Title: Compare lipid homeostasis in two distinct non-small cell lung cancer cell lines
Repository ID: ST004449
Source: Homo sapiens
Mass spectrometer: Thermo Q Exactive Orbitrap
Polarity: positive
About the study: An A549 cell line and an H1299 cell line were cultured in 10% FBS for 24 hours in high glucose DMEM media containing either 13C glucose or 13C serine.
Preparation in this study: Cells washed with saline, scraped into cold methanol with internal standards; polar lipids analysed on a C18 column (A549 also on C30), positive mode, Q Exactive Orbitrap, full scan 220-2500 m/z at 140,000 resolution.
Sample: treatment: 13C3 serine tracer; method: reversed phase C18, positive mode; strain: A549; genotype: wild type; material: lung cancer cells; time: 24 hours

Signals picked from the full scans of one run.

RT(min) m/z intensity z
1.05 238.8805 2.7e6 -
1.05 866.7542 2.4e6 -
1.05 436.8005 2.3e6 -
1.05 658.7651 2.3e6 -
1.05 780.7562 2.2e6 -
1.05 434.8033 1.9e6 -
1.05 576.7624 1.9e6 -
1.05 716.7240 1.6e6 -
1.05 786.7479 1.6e6 -
1.05 776.6806 1.4e6 -
1.05 862.7584 1.4e6 -
1.05 660.7631 1.3e6 -
1.05 656.7685 1.2e6 -
1.05 438.7975 1.2e6 -
1.05 578.7596 1.1e6 -
1.05 728.7902 1.1e6 -
1.05 378.8419 9.9e5 -
1.06 207.0141 2.5e6 -
1.06 600.8071 2.4e6 -
1.06 528.8710 2.1e6 -
1.06 740.7686 2.1e6 -
1.06 221.0185 2.0e6 -
1.06 295.0250 2.0e6 -
1.06 349.9656 1.9e6 -
1.06 226.1048 1.8e6 -
1.06 518.8036 1.8e6 -
1.06 598.8098 1.7e6 -
1.06 798.7278 1.5e6 -
1.06 742.7669 1.5e6 -
1.06 273.0430 1.4e6 -
1.06 462.8422 1.4e6 -
1.06 453.0233 1.3e6 -
1.06 880.7296 1.3e6 -
1.06 810.7923 1.3e6 -
1.06 602.8045 1.1e6 -
1.06 882.7290 1.0e6 -
1.06 738.7714 9.9e5 -
1.06 318.8861 9.2e5 -
1.06 531.9118 9.1e5 -
1.06 868.7513 8.5e5 -
1.06 274.9643 7.9e5 -
1.06 309.0528 6.4e5 -
1.06 261.1307 6.3e5 -
1.08 617.0294 2.8e6 -
1.08 544.0344 2.8e6 -
1.08 595.9750 2.6e6 -
1.08 535.0263 2.5e6 -
1.08 610.8744 2.3e6 -
1.08 400.8892 2.3e6 -
1.08 682.8102 2.2e6 -
1.08 765.0622 2.2e6 -
1.08 692.8778 2.1e6 -
1.08 704.8566 2.1e6 -
1.08 624.8511 2.1e6 -
1.08 540.8512 2.1e6 -
1.08 470.9122 1.9e6 -
1.08 764.8133 1.9e6 -
1.08 662.0045 1.8e6 -
1.08 542.8483 1.8e6 -
1.08 572.0654 1.8e6 -
1.08 890.7987 1.8e6 -
1.08 762.8157 1.7e6 -
1.08 822.7716 1.7e6 -
1.08 886.8026 1.6e6 -
1.08 680.8122 1.6e6 -
1.08 824.7701 1.5e6 -
1.08 402.8863 1.4e6 -
1.08 946.7601 1.4e6 -
1.08 744.0084 1.3e6 -
1.08 309.9470 1.3e6 -
1.08 415.9947 1.2e6 -
1.08 324.0402 1.2e6 -
1.08 847.0650 1.2e6 -
1.08 213.0222 1.2e6 -
1.08 626.0367 1.2e6 -
1.08 820.7747 1.1e6 -
1.08 560.0073 1.1e6 -
1.08 948.7570 1.1e6 -
1.08 684.8074 1.1e6 -
1.08 826.0119 1.1e6 -
1.08 574.0443 1.0e6 -
1.08 626.8489 9.3e5 -
1.08 904.7751 9.3e5 -
1.08 251.9886 9.0e5 -
1.08 331.0017 8.9e5 -
1.08 210.0500 6.7e5 -
1.09 912.8452 2.7e6 -
1.09 586.0807 2.6e6 1
1.09 936.8900 2.5e6 -
1.09 566.8927 2.3e6 -
1.09 858.9917 2.3e6 -
1.09 706.8543 2.3e6 -
1.09 786.8592 2.2e6 -
1.09 788.8576 2.2e6 -
1.09 846.8158 2.1e6 -
1.09 934.8913 2.1e6 -
1.09 774.8815 2.1e6 -
1.09 622.8539 2.1e6 -
1.09 870.8606 2.1e6 -
1.09 328.0352 1.9e6 -
1.09 545.0182 1.9e6 -
1.09 856.8849 1.8e6 -
1.09 278.8990 1.8e6 -
1.09 910.8475 1.7e6 -
1.09 844.8182 1.6e6 -
1.09 342.9305 1.5e6 -
1.09 914.8443 1.5e6 -
1.09 970.8048 1.3e6 -
1.09 552.9157 1.3e6 -
1.09 328.9536 1.3e6 -
1.09 766.8122 1.2e6 -
1.09 940.9942 1.2e6 -
1.09 716.9232 1.1e6 -
1.09 637.9598 1.1e6 -
1.09 710.9593 1.0e6 -
1.09 316.0269 9.0e5 -
1.09 613.9160 7.8e5 -
1.09 654.0689 7.6e5 -
1.10 646.8982 2.7e6 -
1.10 500.9915 2.7e6 -
1.10 590.9373 2.4e6 -
1.10 426.9307 2.3e6 -
1.10 730.8988 2.2e6 -
1.10 958.9376 2.2e6 -
1.10 648.8955 2.1e6 -
1.10 982.9821 1.9e6 -
1.10 892.9070 1.8e6 -
1.10 555.9561 1.7e6 -
1.10 868.8622 1.7e6 -
1.10 812.9007 1.6e6 -
1.10 522.9108 1.6e6 -
1.10 672.9409 1.5e6 -
1.10 374.0547 1.4e6 -
1.10 440.9072 1.3e6 -
1.10 798.9267 1.3e6 -
1.10 668.0842 1.3e6 -
1.10 463.0145 1.1e6 -
1.10 473.9531 1.1e6 -
1.10 659.0139 1.0e6 -
1.10 604.9137 9.6e5 -
1.10 226.0451 9.2e5 -
1.10 552.9663 8.6e5 -
1.10 524.9071 8.4e5 -
1.10 520.9738 8.3e5 -
1.10 719.9636 8.3e5 -
1.10 493.9293 8.3e5 -
1.10 390.0511 7.4e5 -
1.10 498.8666 7.3e5 -
1.10 777.9221 7.0e5 -
1.10 558.9505 6.9e5 -
1.10 476.9472 6.7e5 -
1.10 286.0156 6.4e5 -
1.10 681.9799 6.3e5 -
1.10 519.9894 6.1e5 -
1.10 554.9642 5.6e5 -
1.12 542.0181 2.3e6 -
1.12 214.0061 2.2e6 -
1.12 296.0090 2.0e6 -
1.12 460.0151 2.0e6 -
1.12 504.0777 1.9e6 -
1.12 577.0107 1.7e6 -
1.12 628.9579 1.7e6 -
1.12 517.9736 1.6e6 -
1.12 644.0361 1.6e6 -
1.12 754.9437 1.6e6 -
1.12 916.9488 1.5e6 -
1.12 562.0356 1.4e6 -
1.12 582.9948 1.3e6 -
1.12 418.9884 1.3e6 -
1.12 622.0526 1.3e6 -
1.12 314.9826 1.2e6 -
1.12 642.0292 1.2e6 -
1.12 495.0076 1.1e6 -
1.12 836.9463 1.1e6 -
1.12 624.0206 1.1e6 -
1.12 480.0299 1.1e6 -
1.12 664.9985 1.0e6 -
1.12 619.9922 9.7e5 -
1.12 599.9766 9.2e5 -
1.12 218.9432 8.8e5 -
1.12 726.0405 8.3e5 -
1.12 435.9705 8.1e5 -
1.12 284.0091 7.9e5 -
1.12 617.9841 7.4e5 -
1.12 722.9567 7.0e5 -
1.12 589.9630 6.1e5 -
1.12 516.9661 5.6e5 -
1.13 254.9825 2.0e6 -
1.13 638.0518 1.7e6 -
1.13 760.9349 1.7e6 -
1.13 620.0455 1.2e6 -
1.13 458.0465 1.1e6 -
1.13 382.9490 9.8e5 -
1.13 638.9979 8.8e5 -
1.13 627.0203 8.4e5 -
1.13 538.0432 8.0e5 -
1.13 540.0495 7.8e5 -
1.13 398.0253 7.3e5 -
1.13 721.0015 7.3e5 -
1.13 344.0090 6.2e5 -
1.13 559.0335 6.2e5 -
1.13 560.0256 6.0e5 -
1.13 225.0345 5.6e5 -
1.13 724.0330 5.6e5 -
1.13 492.0411 4.5e5 -
1.15 284.9927 2.8e6 -
1.15 554.9997 1.6e6 -
1.15 450.0016 1.5e6 -
1.15 514.9241 1.2e6 -
1.15 285.9955 1.2e6 -
1.15 456.0397 1.2e6 -
1.15 720.0557 9.4e5 -
1.15 556.9942 8.7e5 -
1.15 478.0219 8.5e5 -
1.15 392.0176 8.4e5 -
1.15 396.0185 7.6e5 -
1.15 588.9616 7.6e5 -
1.15 637.0025 7.3e5 -
1.15 464.9270 6.7e5 -
1.15 241.0031 5.9e5 -
1.15 392.9890 4.7e5 -
1.15 455.9853 3.9e5 -
1.15 487.0118 3.7e5 -
1.16 620.9716 2.3e6 1
1.16 702.9747 2.3e6 1
1.16 456.9654 2.0e6 -
1.16 784.9775 2.0e6 -
1.16 392.0430 1.8e6 -
1.16 300.9669 1.5e6 -
1.16 344.9843 1.4e6 -
1.16 695.0101 1.3e6 1
1.16 308.9906 1.1e6 -
1.16 866.9812 9.7e5 -
1.16 628.9798 9.6e5 -
1.16 390.0105 9.2e5 -
1.16 472.9397 5.9e5 -
1.16 432.9216 4.4e5 -
1.16 253.9987 4.1e5 -
1.16 562.9500 3.8e5 -
1.16 367.9985 3.7e5 -
1.16 350.9177 3.6e5 -
1.16 660.9658 2.6e5 -
1.17 546.9764 1.6e6 1
1.17 308.9333 1.4e6 -
1.17 374.9623 1.2e6 -
1.17 406.9678 9.8e5 -
1.17 488.9710 9.6e5 -
1.17 554.9426 8.4e5 -
1.17 370.0355 6.4e5 -
1.17 508.9899 6.4e5 -
1.17 464.9730 6.1e5 -
1.17 490.0201 6.0e5 -
1.17 636.9441 5.8e5 -
1.17 496.9582 5.2e5 -
1.17 572.0235 4.6e5 -
1.17 590.9938 4.5e5 -
1.17 390.9368 4.3e5 -
1.17 324.9647 4.0e5 -
1.17 360.9583 3.9e5 -
1.17 488.9918 3.9e5 -
1.17 316.9204 3.9e5 -
1.17 264.0140 3.8e5 -
1.17 546.9977 3.7e5 -
1.17 405.0093 3.6e5 -
1.17 426.9879 3.4e5 -
1.17 265.1119 2.8e5 -
1.17 419.0541 2.4e5 -
1.19 258.9356 6.9e5 -
1.19 262.9816 5.5e5 -
1.19 250.9490 3.9e5 -
1.19 578.9625 3.6e5 -
1.19 414.9548 3.1e5 -
1.19 408.0174 2.5e5 -
1.19 570.9956 1.9e5 -
1.20 326.0140 9.1e5 -
1.20 432.0358 7.3e5 -
1.20 346.0471 5.0e5 -
1.20 298.0619 4.5e5 -
1.20 498.0085 3.7e5 -
1.20 332.9520 3.5e5 -
1.20 350.0322 3.4e5 -
1.20 406.9885 2.4e5 -
1.20 364.0331 2.0e5 -
1.22 348.0537 4.0e5 -
1.22 396.0883 3.4e5 -
1.22 344.0589 3.4e5 -
1.22 637.1486 2.7e5 -
1.22 418.0705 2.0e5 -
1.23 244.0113 1.1e6 -
1.23 268.0299 1.1e6 -
1.23 374.1064 7.7e5 -
1.23 381.1138 5.3e5 -
1.23 615.1668 3.9e5 1
1.23 359.1319 3.5e5 -
1.23 213.0751 2.7e5 -
1.23 284.0036 2.0e5 -
1.23 617.1740 1.9e5 -
1.24 232.1545 6.9e5 1
1.24 389.1214 6.2e5 1
1.24 613.1601 2.9e5 1
1.26 358.1851 6.7e5 1
1.26 258.1103 5.0e5 -
1.26 210.1103 2.4e5 -
1.27 367.1396 1.1e6 1
1.27 299.0780 4.0e5 -
1.27 261.1312 2.5e5 -
1.29 246.1703 1.4e6 1
1.29 210.0504 6.6e5 1
1.29 243.0534 3.6e5 1
1.29 226.0243 3.3e5 1
1.29 227.0793 3.2e5 1
1.29 239.1492 2.1e5 1
1.29 205.0976 2.0e5 1
1.30 301.1068 3.1e5 -
1.31 298.0971 1.1e6 1
1.31 300.1033 6.5e5 -
1.31 302.1102 6.2e5 1
1.41 381.0797 5.1e5 -
1.44 401.1516 2.3e5 -
1.47 282.0419 2.8e5 -
1.48 399.1449 3.2e5 -
1.48 403.1585 2.1e5 1
1.53 226.1416 5.1e5 1
2.28 299.0767 1.9e5 -
2.60 233.0786 2.9e5 -
2.81 299.0765 2.4e5 -
2.82 266.1727 1.6e6 1
2.82 226.1801 1.2e6 1
2.82 282.1466 3.0e5 -
2.83 244.1908 2.3e5 -
2.95 299.0764 1.9e5 -
3.57 256.9645 2.0e5 -
3.57 300.0617 1.4e6 -
3.57 301.0580 7.6e5 -
3.62 274.9751 2.1e5 -
3.72 338.9676 2.1e5 -
3.90 397.3060 6.3e5 1
3.91 437.2986 3.5e5 1
3.99 372.1626 2.2e5 -
4.07 458.1995 3.5e5 -
4.08 353.1865 1.1e6 1
4.08 331.2047 2.6e6 1
4.11 219.0475 3.9e5 -
4.12 399.1775 2.1e5 1
4.13 377.1804 2.0e5 -
4.20 268.1882 2.3e5 1
4.29 480.2439 4.7e5 1
4.30 463.2172 2.4e5 1
4.31 238.1777 3.1e5 1
4.32 261.1096 4.4e5 1
4.36 294.2039 4.5e5 1
4.37 254.2113 2.9e5 1
4.41 549.2537 1.9e5 1
4.42 566.2807 1.2e6 1
4.44 299.1612 3.2e5 -
4.46 317.1720 8.3e5 1
4.46 277.1796 4.8e5 1
4.46 254.1725 4.7e5 1
4.50 211.1692 2.0e5 -
4.50 298.1777 2.2e5 -
4.52 228.1956 1.8e6 1
4.54 214.0895 2.7e5 -
4.55 652.3173 1.6e6 1
4.55 502.1924 2.0e5 1
4.57 453.3296 2.0e5 1
4.59 381.3107 6.6e5 1
4.59 448.2174 2.9e5 1
4.61 453.3682 7.8e5 1
4.62 493.3609 5.5e5 1
4.62 431.0678 2.0e5 -
4.62 534.2543 1.9e5 -
4.64 250.1776 1.5e6 1
4.65 738.3543 1.4e6 1
4.65 543.1454 2.6e5 1
4.66 516.2082 1.6e6 1
4.68 521.1635 3.7e5 1
4.71 348.3256 4.9e5 1
4.72 449.1484 1.2e6 1
4.72 393.0857 2.7e5 1
4.72 471.1304 2.6e5 1
4.72 466.1754 2.3e5 -
4.72 376.2589 2.2e5 1
4.74 824.3912 1.1e6 1
4.75 387.1796 3.9e5 -
4.83 910.4281 2.1e6 1
4.85 246.1520 4.0e5 1
4.87 310.2349 2.0e5 1
4.89 281.1720 5.9e5 1
4.89 263.0811 2.1e5 1
4.91 276.1955 2.4e5 -
4.91 996.4650 2.1e5 1
4.91 283.1665 3.8e5 1
4.92 316.1879 2.9e5 -
4.96 352.9835 5.1e5 -
4.97 427.2086 2.2e5 1
4.97 252.9969 1.3e6 -
4.99 250.9999 2.0e6 1
4.99 254.9939 2.2e5 -
5.00 348.9896 1.7e6 1
5.00 331.0016 1.3e6 1
